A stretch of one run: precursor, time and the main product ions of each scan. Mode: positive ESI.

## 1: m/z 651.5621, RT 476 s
105.072/16%
197.075/18%
304.225/16%
337.108/16%
337.208/15%
337.273/100%
338.278/24%
339.278/23%
354.002/19%
370.233/14%
372.016/15%
387.689/15%
533.172/15%
631.068/15%

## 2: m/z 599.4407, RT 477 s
95.090/19%
158.990/16%
300.889/14%
319.198/68%
325.213/28%
330.917/13%
337.208/100%
338.213/18%
339.218/21%
340.217/20%
356.219/20%
427.252/13%
496.448/15%
508.753/14%

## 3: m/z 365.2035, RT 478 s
131.092/22%
135.013/26%
163.155/22%
167.042/24%
171.052/26%
203.108/26%
304.041/23%
317.956/24%
319.200/100%
320.199/26%
338.217/29%
345.213/24%
348.296/24%
354.815/24%

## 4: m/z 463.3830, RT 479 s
111.115/20%
137.097/21%
165.093/100%
173.098/24%
175.111/43%
179.110/20%
191.111/17%
199.117/25%
217.126/38%
231.133/22%
317.257/20%
319.206/19%
325.215/25%
427.357/20%

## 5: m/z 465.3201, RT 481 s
159.115/36%
161.133/38%
165.095/100%
173.138/36%
177.089/44%
194.936/46%
201.135/43%
217.132/43%
223.094/41%
233.151/38%
244.144/43%
269.087/45%
371.851/49%
419.231/38%

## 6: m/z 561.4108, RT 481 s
135.056/100%
136.076/64%
146.999/35%
153.061/29%
193.089/25%
227.179/30%
249.164/25%
288.921/25%
344.862/24%
404.494/31%
426.874/41%
450.333/33%
559.417/25%
559.546/24%

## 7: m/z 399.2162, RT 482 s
156.137/37%
177.101/47%
188.928/46%
243.075/31%
288.872/32%
298.008/43%
308.943/37%
312.873/29%
322.861/34%
325.172/37%
337.202/30%
338.198/30%
352.252/32%
399.214/100%

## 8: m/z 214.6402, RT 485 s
104.061/47%
109.000/46%
114.958/42%
151.005/42%
162.099/43%
165.056/47%
173.115/47%
173.933/47%
174.132/64%
178.112/83%
187.116/100%
199.123/44%
200.950/46%
203.135/59%

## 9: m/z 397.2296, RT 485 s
135.119/34%
137.016/30%
188.917/31%
207.098/47%
224.899/40%
259.129/29%
297.208/33%
310.908/37%
311.298/29%
321.215/30%
335.261/33%
337.202/39%
351.371/30%
397.228/100%

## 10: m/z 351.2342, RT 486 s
120.058/65%
121.109/43%
160.928/64%
239.173/57%
242.933/38%
254.905/43%
256.891/57%
273.084/55%
292.908/51%
296.876/53%
303.898/31%
306.903/58%
309.104/45%
349.193/100%

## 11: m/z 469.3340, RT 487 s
187.038/100%
188.040/23%
189.169/12%
194.941/11%
269.930/15%
308.876/11%
330.888/12%
337.901/13%
339.142/14%
360.858/12%
374.846/11%
389.199/13%
411.828/11%
423.328/11%

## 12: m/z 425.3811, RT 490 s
93.073/25%
97.068/24%
107.087/28%
119.086/30%
159.113/25%
173.146/25%
175.113/32%
206.197/24%
215.184/25%
295.197/61%
313.209/100%
331.228/49%
332.225/31%
355.213/27%

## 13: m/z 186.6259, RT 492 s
95.083/37%
106.908/44%
111.084/62%
125.132/49%
127.973/54%
133.096/68%
134.092/58%
149.060/44%
149.118/100%
153.974/66%
156.969/5%
171.089/38%
173.125/61%
175.153/14%

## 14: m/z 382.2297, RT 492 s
209.076/9%
211.159/11%
242.294/10%
243.143/13%
279.223/9%
295.199/31%
313.210/96%
314.214/14%
316.233/10%
318.204/9%
331.220/100%
332.221/17%
349.252/10%
360.255/9%

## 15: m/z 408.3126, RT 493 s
108.038/47%
136.069/39%
150.089/100%
165.110/61%
179.128/40%
195.108/41%
250.180/68%
251.178/41%
297.183/57%
298.232/54%
299.186/46%
315.215/45%
333.252/62%
334.245/80%

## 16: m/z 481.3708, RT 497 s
175.047/13%
179.113/13%
187.151/15%
224.138/14%
230.938/18%
302.900/16%
321.215/17%
323.235/14%
341.234/13%
363.224/16%
364.861/14%
365.256/13%
403.782/14%
481.372/100%

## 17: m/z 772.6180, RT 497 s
184.077/100%
185.072/22%
255.218/20%
362.946/29%
371.214/20%
402.292/24%
450.819/20%
491.229/22%
530.791/24%
578.765/27%
694.589/27%
710.520/20%
712.603/38%
772.625/57%

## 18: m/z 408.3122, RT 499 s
122.056/10%
150.089/7%
151.098/8%
178.122/9%
192.138/7%
206.155/9%
250.181/9%
321.213/87%
322.215/15%
339.225/100%
340.230/20%
341.237/8%
357.237/15%
358.238/12%

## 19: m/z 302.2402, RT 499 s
97.068/85%
99.081/91%
109.102/84%
167.142/68%
175.150/91%
209.192/71%
212.241/85%
221.148/97%
241.114/74%
265.145/100%
265.255/72%
273.140/84%
275.190/93%
299.198/75%

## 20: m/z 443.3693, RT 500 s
125.096/14%
149.137/22%
154.132/14%
191.106/15%
206.194/17%
309.202/14%
321.211/31%
325.215/14%
339.224/100%
358.235/14%
375.313/14%
441.223/14%
441.337/14%
441.370/14%

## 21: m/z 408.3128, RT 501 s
97.102/6%
123.067/6%
136.081/6%
149.098/6%
250.178/9%
252.182/5%
321.214/77%
322.222/16%
339.224/100%
340.231/24%
341.232/7%
357.235/32%
358.235/12%
376.196/7%

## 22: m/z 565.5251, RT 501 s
93.073/56%
107.088/44%
127.108/42%
135.118/44%
138.136/42%
149.132/57%
164.158/43%
205.192/49%
247.244/86%
248.254/100%
265.255/54%
266.260/53%
283.265/61%
456.223/43%

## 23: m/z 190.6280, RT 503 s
119.015/26%
122.092/30%
132.965/34%
133.068/32%
134.094/28%
135.101/26%
146.100/31%
148.082/26%
149.123/100%
154.918/11%
159.095/29%
171.039/31%
187.015/31%

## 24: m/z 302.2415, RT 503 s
95.085/81%
125.094/75%
128.072/64%
154.082/82%
191.191/94%
214.912/76%
231.092/63%
240.155/69%
257.161/100%
265.154/64%
280.944/64%
283.150/66%
285.163/73%
297.078/64%

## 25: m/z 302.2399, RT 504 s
111.086/77%
141.017/66%
160.046/74%
165.128/79%
172.115/66%
200.910/100%
203.020/51%
206.892/67%
207.033/57%
223.097/73%
254.016/80%
256.929/87%
258.165/70%
283.160/84%

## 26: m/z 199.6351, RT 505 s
111.124/49%
121.100/94%
126.971/48%
131.008/52%
135.119/100%
135.944/50%
138.954/51%
146.105/50%
153.032/58%
158.970/44%
164.109/48%
171.034/56%
174.970/66%
181.070/44%

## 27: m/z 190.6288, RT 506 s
93.071/37%
123.117/34%
128.993/37%
132.928/12%
134.107/80%
134.823/36%
149.119/100%
150.121/34%
161.122/28%
167.039/61%
179.073/29%

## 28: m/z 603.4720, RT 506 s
173.136/11%
177.057/12%
211.151/14%
229.169/11%
249.158/11%
262.926/11%
287.197/14%
321.213/63%
322.218/12%
339.223/100%
340.233/30%
351.860/12%
357.233/40%
378.314/12%

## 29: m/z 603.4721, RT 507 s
133.110/18%
165.105/18%
171.117/20%
203.145/18%
262.926/38%
321.213/25%
322.219/40%
339.228/100%
340.227/20%
357.231/34%
360.839/16%
365.272/19%
497.322/17%
577.367/19%

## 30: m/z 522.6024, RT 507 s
121.126/18%
151.044/14%
166.099/14%
167.083/14%
184.077/13%
211.104/13%
240.912/13%
263.165/14%
270.312/21%
315.225/13%
327.236/21%
327.267/18%
389.191/13%
522.598/100%

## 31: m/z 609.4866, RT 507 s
127.153/14%
200.958/17%
249.160/13%
251.169/13%
257.182/14%
258.940/12%
297.037/13%
315.240/13%
317.129/12%
321.218/14%
327.231/100%
332.302/12%
526.817/11%
566.142/14%

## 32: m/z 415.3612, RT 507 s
109.100/25%
125.137/25%
133.041/23%
150.128/24%
151.077/100%
152.083/37%
161.135/23%
191.109/63%
205.124/29%
219.146/24%
255.219/25%
273.222/33%
321.207/31%
339.216/31%

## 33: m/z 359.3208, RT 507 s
109.102/25%
123.121/28%
149.137/34%
157.078/24%
237.118/26%
259.171/30%
279.921/32%
321.216/100%
322.210/20%
325.222/26%
329.724/25%
339.232/69%
343.190/24%
357.230/24%

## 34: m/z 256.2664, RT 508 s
99.097/47%
130.944/28%
200.944/67%
204.122/43%
217.925/34%
221.930/48%
230.929/29%
231.098/52%
232.061/41%
234.932/35%
235.897/67%
238.250/49%
241.038/34%
252.960/100%

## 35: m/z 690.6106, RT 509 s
209.134/12%
315.236/10%
322.868/13%
327.217/10%
332.297/63%
381.302/100%
382.304/41%
383.266/10%
383.306/12%
385.241/40%
520.718/13%
540.138/10%
564.481/10%
686.953/10%

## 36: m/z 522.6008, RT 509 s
123.079/14%
123.119/13%
158.967/15%
215.090/16%
315.233/15%
317.856/16%
323.227/13%
347.855/14%
348.348/13%
386.166/21%
431.236/14%
440.125/12%
464.284/13%
522.603/100%

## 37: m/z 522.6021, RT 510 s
124.083/12%
138.127/13%
140.960/11%
165.069/12%
240.921/11%
262.926/11%
270.335/12%
271.318/12%
288.930/12%
371.187/13%
372.853/11%
436.666/12%
452.299/11%
522.600/100%

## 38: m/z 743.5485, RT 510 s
117.095/20%
184.074/44%
327.242/20%
378.338/14%
381.299/16%
382.317/15%
385.239/100%
385.315/15%
386.245/34%
392.047/14%
425.826/16%
535.799/17%
554.801/18%
604.795/17%

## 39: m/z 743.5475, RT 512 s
135.001/15%
161.125/11%
164.010/11%
184.077/21%
336.935/10%
381.286/11%
382.335/13%
385.240/100%
386.243/23%
414.267/11%
455.352/10%
677.803/13%
683.477/11%
684.519/10%

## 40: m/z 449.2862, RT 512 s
158.970/55%
266.906/42%
283.060/51%
288.950/44%
307.081/39%
321.213/77%
323.247/53%
342.258/46%
344.208/39%
359.249/42%
364.298/100%
381.303/46%
389.242/41%
447.285/44%

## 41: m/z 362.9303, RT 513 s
111.118/62%
149.026/100%
158.964/88%
197.081/58%
219.019/74%
219.069/67%
227.092/59%
276.903/72%
280.238/84%
292.928/77%
300.883/72%
322.232/57%
333.253/62%
359.264/91%

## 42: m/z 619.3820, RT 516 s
175.037/13%
229.133/17%
243.063/15%
262.127/14%
290.152/14%
291.163/19%
320.306/13%
357.219/16%
412.866/19%
425.198/14%
431.351/14%
502.845/12%
524.804/17%
619.384/100%

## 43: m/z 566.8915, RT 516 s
109.100/19%
158.965/57%
163.150/20%
209.082/20%
224.937/24%
226.956/100%
264.270/19%
294.945/20%
390.864/25%
437.186/22%
447.243/18%
460.817/19%
501.336/19%
565.384/47%

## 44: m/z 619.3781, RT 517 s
123.042/41%
218.928/50%
226.958/53%
258.937/77%
263.188/60%
280.184/66%
448.865/49%
478.229/52%
502.845/48%
528.838/48%
601.135/43%
617.399/61%
617.468/63%
619.379/100%

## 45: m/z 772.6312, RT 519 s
117.097/29%
184.076/100%
185.082/25%
226.951/39%
328.231/23%
358.314/26%
362.254/21%
399.252/29%
582.904/23%
585.203/23%
615.092/22%
628.536/23%
644.043/22%
663.265/21%

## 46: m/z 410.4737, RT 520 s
121.102/8%
144.937/10%
147.120/11%
150.131/11%
162.941/7%
174.082/10%
175.011/9%
205.078/10%
237.191/10%
242.285/9%
265.920/12%
340.878/9%
408.124/8%
410.477/100%

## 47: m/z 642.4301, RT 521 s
109.106/38%
235.136/38%
282.247/32%
304.911/32%
307.165/31%
370.880/33%
393.226/38%
437.898/38%
454.872/38%
508.946/33%
528.412/31%
540.749/33%
639.435/41%
642.422/100%

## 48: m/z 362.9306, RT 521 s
158.965/100%
226.958/38%
235.094/18%
243.107/20%
251.131/19%
278.910/24%
300.880/50%
305.159/23%
305.204/18%
317.885/20%
342.394/17%
360.227/18%
360.261/21%
361.304/21%

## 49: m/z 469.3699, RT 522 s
129.987/50%
132.967/49%
137.097/49%
140.958/51%
172.118/84%
177.091/52%
181.035/58%
200.961/46%
262.922/100%
305.277/45%
331.225/54%
351.976/52%
352.884/46%
403.262/54%

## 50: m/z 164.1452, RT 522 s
106.070/20%
119.059/22%
120.081/28%
134.098/100%
135.104/100%
136.109/24%
148.115/23%
149.098/19%
149.140/25%
164.145/61%

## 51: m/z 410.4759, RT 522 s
118.090/8%
136.932/11%
186.221/12%
211.090/9%
242.291/10%
250.183/7%
271.125/10%
313.211/11%
321.207/7%
322.211/8%
340.236/9%
349.226/8%
354.883/11%
410.475/100%

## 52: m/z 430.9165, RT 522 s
121.089/12%
149.072/8%
151.078/9%
158.966/20%
163.079/12%
165.094/100%
166.098/21%
179.107/8%
205.121/8%
322.311/8%
332.886/8%
339.843/7%
343.208/7%
351.871/8%

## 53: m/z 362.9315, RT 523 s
109.100/21%
121.043/20%
133.103/22%
158.968/100%
160.968/32%
208.217/33%
226.957/25%
232.062/32%
253.106/21%
273.111/22%
300.888/49%
321.200/19%
338.080/22%
341.227/20%

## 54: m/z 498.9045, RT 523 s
158.964/100%
192.954/39%
225.111/38%
226.955/89%
300.888/38%
309.146/31%
315.151/49%
322.868/39%
324.859/30%
422.882/30%
429.287/33%
444.813/36%
497.198/34%
497.353/43%

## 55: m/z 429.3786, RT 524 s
109.102/19%
136.088/16%
158.966/64%
162.099/17%
163.076/18%
165.093/100%
166.095/33%
167.106/17%
198.969/17%
205.125/31%
206.129/32%
226.963/19%
310.277/20%
311.298/18%

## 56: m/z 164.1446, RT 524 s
107.070/33%
119.061/11%
120.082/37%
121.087/18%
122.070/25%
132.069/30%
133.073/25%
134.097/100%
135.105/81%
149.120/45%
164.141/57%

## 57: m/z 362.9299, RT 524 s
158.963/100%
221.080/65%
226.951/91%
230.070/46%
253.150/41%
276.102/50%
278.903/81%
300.890/76%
322.211/35%
335.163/29%
339.217/42%
343.743/47%
360.264/30%
361.187/43%

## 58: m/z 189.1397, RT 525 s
108.901/34%
132.074/21%
134.098/100%
135.100/29%
146.079/27%
149.121/59%
159.095/40%

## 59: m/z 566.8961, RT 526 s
117.089/37%
158.967/56%
216.930/32%
226.954/100%
276.244/38%
281.085/37%
364.990/34%
390.280/34%
430.855/35%
430.943/33%
449.388/36%
485.358/38%
519.529/42%
565.313/43%

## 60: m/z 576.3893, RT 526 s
133.090/19%
153.061/16%
155.097/18%
173.151/16%
235.127/15%
244.101/17%
333.198/16%
370.949/17%
390.866/19%
392.851/16%
447.819/17%
532.239/16%
573.456/19%
576.392/100%

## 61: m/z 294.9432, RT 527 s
113.062/46%
123.044/37%
147.098/21%
149.016/39%
158.966/100%
179.105/38%
195.111/30%
214.915/28%
226.954/30%
227.188/34%
231.007/30%
256.910/26%
278.913/43%

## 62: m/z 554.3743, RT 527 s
129.987/23%
197.082/19%
226.951/26%
246.938/22%
264.934/21%
265.216/19%
336.264/22%
350.976/22%
381.308/19%
391.283/17%
419.321/18%
435.818/19%
535.389/21%
554.380/100%

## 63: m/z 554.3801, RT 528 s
90.981/19%
164.990/18%
211.127/18%
288.930/19%
291.143/20%
294.163/21%
416.888/23%
419.272/20%
465.215/21%
505.249/20%
551.637/22%
552.521/19%
552.638/19%
554.377/100%

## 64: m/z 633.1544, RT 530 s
139.085/54%
140.118/53%
158.963/47%
226.954/100%
276.191/43%
306.206/43%
314.911/45%
353.205/46%
355.228/47%
429.336/40%
598.391/45%
630.253/50%
630.290/70%
633.147/78%

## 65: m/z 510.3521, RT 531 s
102.070/40%
149.098/26%
163.079/26%
193.084/30%
197.101/27%
200.962/47%
208.947/31%
305.917/26%
315.261/26%
329.250/26%
373.276/27%
375.301/29%
469.321/50%
510.353/100%

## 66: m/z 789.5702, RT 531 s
125.003/11%
158.967/14%
184.076/100%
226.957/9%
329.250/12%
343.157/9%
419.341/11%
440.237/9%
486.249/11%
526.519/10%
630.773/9%
678.808/10%
733.476/9%
789.563/20%

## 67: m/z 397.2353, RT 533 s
155.055/24%
162.137/27%
203.029/40%
203.066/34%
213.165/40%
236.212/33%
251.128/40%
253.109/27%
261.138/36%
292.173/24%
309.132/35%
329.246/100%
330.255/63%
355.145/25%

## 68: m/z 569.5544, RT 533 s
95.088/52%
110.107/24%
111.124/22%
127.148/24%
137.130/36%
139.116/23%
158.972/34%
201.180/23%
249.258/23%
267.269/59%
285.281/100%
303.294/30%
304.297/34%
312.289/23%

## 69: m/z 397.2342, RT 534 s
104.010/48%
137.130/37%
165.093/40%
216.898/44%
222.167/47%
260.139/40%
260.274/37%
296.310/42%
329.249/54%
330.254/100%
341.242/35%
369.185/51%
377.208/39%
380.318/35%

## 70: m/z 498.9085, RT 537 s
90.981/39%
158.964/100%
200.927/49%
226.955/90%
227.962/32%
252.135/25%
299.360/27%
300.884/32%
331.250/29%
340.842/25%
367.283/29%
485.257/26%
497.198/23%
497.295/23%

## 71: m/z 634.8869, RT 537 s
158.963/39%
178.094/24%
195.002/21%
205.167/21%
223.100/24%
226.954/100%
275.167/25%
305.229/23%
365.146/23%
419.847/26%
465.373/20%
481.333/27%
501.191/21%
633.350/25%

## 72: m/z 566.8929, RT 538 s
158.055/30%
158.965/57%
226.952/100%
249.117/28%
264.128/29%
294.935/25%
302.890/23%
329.113/25%
330.899/36%
365.146/23%
390.854/23%
402.891/23%
463.366/24%
466.215/34%

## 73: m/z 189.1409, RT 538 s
88.871/16%
98.988/19%
120.077/11%
134.097/100%
135.105/11%
147.093/15%
148.116/16%
149.125/37%
160.131/17%
161.082/20%
174.124/14%

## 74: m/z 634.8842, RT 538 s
158.962/16%
226.956/100%
227.951/17%
320.302/15%
324.885/20%
362.951/17%
383.894/19%
390.862/19%
405.231/16%
430.822/16%
522.782/18%
566.326/17%
570.526/16%
582.784/16%

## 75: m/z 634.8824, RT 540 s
158.967/29%
182.089/14%
226.953/100%
227.953/19%
246.904/15%
267.145/14%
278.917/17%
285.130/17%
294.938/14%
358.171/17%
370.880/15%
445.389/18%
473.406/15%
480.796/17%

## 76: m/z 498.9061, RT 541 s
123.044/26%
158.969/96%
159.973/50%
227.959/44%
261.145/28%
265.151/28%
300.879/25%
322.867/37%
336.122/34%
344.847/25%
368.936/30%
435.249/39%
496.305/100%
497.310/65%

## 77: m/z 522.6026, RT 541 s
181.092/16%
232.923/8%
250.955/10%
253.097/10%
299.271/9%
314.212/15%
322.868/12%
357.298/12%
385.181/21%
390.854/9%
446.393/8%
479.257/8%
520.841/12%
522.604/100%

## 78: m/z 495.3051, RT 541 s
152.958/9%
158.970/17%
197.078/10%
204.094/8%
205.084/9%
226.956/11%
288.926/12%
321.215/9%
332.892/9%
342.851/8%
381.313/8%
402.755/9%
406.285/8%
495.307/100%

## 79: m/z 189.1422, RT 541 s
117.076/21%
134.100/100%
148.116/15%
149.120/15%
157.096/13%
158.103/9%
160.106/18%
174.114/17%
189.139/13%

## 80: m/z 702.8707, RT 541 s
189.051/25%
195.002/21%
200.961/23%
226.955/100%
233.114/23%
362.927/54%
381.305/27%
385.861/26%
411.210/26%
538.807/28%
542.119/23%
548.822/21%
560.496/24%
593.823/29%

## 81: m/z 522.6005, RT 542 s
163.081/12%
235.145/12%
265.968/16%
323.880/15%
324.870/13%
339.289/13%
349.240/14%
364.173/14%
413.267/15%
431.268/13%
463.264/14%
463.392/13%
519.838/13%
522.604/100%

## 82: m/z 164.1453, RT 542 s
106.068/22%
116.061/22%
117.071/21%
119.074/22%
120.084/35%
134.096/70%
134.916/9%
135.105/100%
135.881/10%
136.028/9%
136.109/13%
137.170/8%
148.114/45%
149.119/34%

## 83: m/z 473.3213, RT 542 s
116.059/46%
135.009/42%
200.954/36%
204.953/47%
271.118/45%
305.140/60%
306.140/50%
313.285/46%
337.152/44%
361.196/100%
362.202/68%
414.272/63%
418.266/40%
470.363/37%

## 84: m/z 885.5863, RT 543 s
184.078/36%
362.929/32%
413.269/32%
414.273/58%
420.887/35%
474.936/44%
495.301/100%
496.312/53%
549.521/35%
571.791/34%
610.791/32%
825.837/31%
882.736/33%
883.609/48%

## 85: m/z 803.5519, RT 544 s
123.042/23%
158.962/19%
184.077/55%
406.377/16%
413.265/100%
414.268/25%
416.270/19%
452.379/21%
465.227/31%
479.130/17%
573.820/20%
612.252/16%
799.513/17%
800.633/27%

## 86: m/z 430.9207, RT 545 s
90.986/36%
107.968/34%
109.102/67%
135.052/43%
158.965/100%
165.085/38%
226.955/93%
227.953/33%
273.147/35%
283.127/28%
322.761/45%
369.265/28%
429.184/31%
429.307/31%

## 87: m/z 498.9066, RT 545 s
123.046/24%
130.071/19%
158.966/100%
176.987/17%
177.091/29%
226.954/97%
243.942/21%
261.154/25%
294.945/25%
322.869/25%
325.211/23%
359.260/18%
437.232/24%
441.303/32%

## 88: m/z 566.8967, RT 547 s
121.105/16%
130.085/13%
158.966/51%
177.171/14%
192.167/14%
217.162/14%
226.954/100%
236.154/14%
284.300/13%
302.197/13%
312.884/13%
322.868/20%
390.868/14%
399.872/13%

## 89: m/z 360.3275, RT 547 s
95.086/80%
158.970/100%
196.113/74%
226.948/35%
275.157/42%
304.232/73%
305.156/38%
327.181/48%
346.168/38%
357.715/36%

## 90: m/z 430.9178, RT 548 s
90.977/62%
107.087/27%
123.112/24%
135.080/26%
139.156/30%
151.076/43%
152.081/29%
158.966/100%
163.081/22%
177.089/21%
205.150/28%
226.951/23%
266.897/21%
387.196/20%

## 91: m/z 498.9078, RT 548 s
112.123/36%
158.967/96%
160.976/26%
172.121/29%
198.015/24%
223.097/24%
226.955/100%
231.928/38%
254.249/29%
293.181/24%
359.238/24%
360.329/62%
361.329/24%
414.263/32%
